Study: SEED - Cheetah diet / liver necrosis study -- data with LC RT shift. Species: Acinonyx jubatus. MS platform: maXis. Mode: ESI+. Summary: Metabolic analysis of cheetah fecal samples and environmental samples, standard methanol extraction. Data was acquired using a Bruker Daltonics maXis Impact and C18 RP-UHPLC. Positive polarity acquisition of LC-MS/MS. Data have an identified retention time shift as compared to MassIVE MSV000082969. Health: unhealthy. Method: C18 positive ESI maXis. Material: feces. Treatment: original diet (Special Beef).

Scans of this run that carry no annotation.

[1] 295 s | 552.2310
TOP (over 50%):
493.194 / 413.236 / 395.227 / 511.204
HIGH (15 to 50%):
431.247 / 494.197 / 396.228 / 414.239 / 411.201
MID (4 to 15%):
512.206 / 447.244 / 432.249 / 495.190 / 465.251

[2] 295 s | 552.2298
TOP (over 50%):
413.238 / 395.227 / 493.194
HIGH (15 to 50%):
511.204 / 431.249 / 414.241 / 494.196 / 512.206 / 396.230
MID (4 to 15%):
432.248 / 411.219 / 411.202 / 393.211 / 429.218

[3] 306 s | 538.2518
TOP (over 50%):
538.251
HIGH (15 to 50%):
520.238
MID (4 to 15%):
502.232 / 521.251 / 503.232
LOW (up to 4%):
502.284

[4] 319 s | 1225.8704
TOP (over 50%):
373.274 / 355.264
HIGH (15 to 50%):
374.278 / 817.583
MID (4 to 15%):
356.267 / 818.586 / 799.573 / 391.284
LOW (up to 4%):
819.589 / 375.281 / 800.578 / 781.561 / 357.270 / 337.252

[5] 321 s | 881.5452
TOP (over 50%):
355.264 / 373.274 / 357.279
HIGH (15 to 50%):
356.267 / 374.278
MID (4 to 15%):
358.282 / 375.286 / 391.281 / 339.270
LOW (up to 4%):
337.254 / 338.256 / 359.285 / 245.158 / 195.140

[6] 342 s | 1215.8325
TOP (over 50%):
823.541 / 824.543
MID (4 to 15%):
825.545 / 805.529 / 841.554
LOW (up to 4%):
842.553 / 826.553 / 806.531 / 1215.838 / 431.247 / 437.266 / 821.525 / 827.541 / 413.237

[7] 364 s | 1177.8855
TOP (over 50%):
357.279
HIGH (15 to 50%):
358.283 / 375.290 / 785.593
MID (4 to 15%):
786.597 / 339.269 / 376.293
LOW (up to 4%):
359.286 / 767.583 / 787.600 / 393.300 / 768.587 / 340.272

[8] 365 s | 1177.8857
TOP (over 50%):
357.279
HIGH (15 to 50%):
358.283 / 375.290
MID (4 to 15%):
785.593 / 786.596 / 339.269 / 376.293
LOW (up to 4%):
359.286 / 767.582 / 393.300 / 787.600 / 340.272 / 768.586

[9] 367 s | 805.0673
TOP (over 50%):
415.282
HIGH (15 to 50%):
413.267 / 416.285 / 357.279
MID (4 to 15%):
433.292 / 414.270 / 358.283
LOW (up to 4%):
434.296 / 417.289 / 608.922 / 608.416 / 431.254 / 411.267 / 449.257

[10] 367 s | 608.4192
TOP (over 50%):
357.280
HIGH (15 to 50%):
431.249 / 449.261 / 447.244 / 429.231 / 358.282
MID (4 to 15%):
467.271 / 432.250 / 450.263 / 413.236 / 275.203 / 135.119 / 355.262 / 359.285

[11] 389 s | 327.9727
TOP (over 50%):
327.972
HIGH (15 to 50%):
142.004 / 291.995 / 264.986 / 292.999 / 293.994
MID (4 to 15%):
116.992 / 144.002 / 114.995 / 266.982 / 140.998 / 295.001 / 160.981

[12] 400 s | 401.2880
TOP (over 50%):
401.287
MID (4 to 15%):
85.028 / 115.960
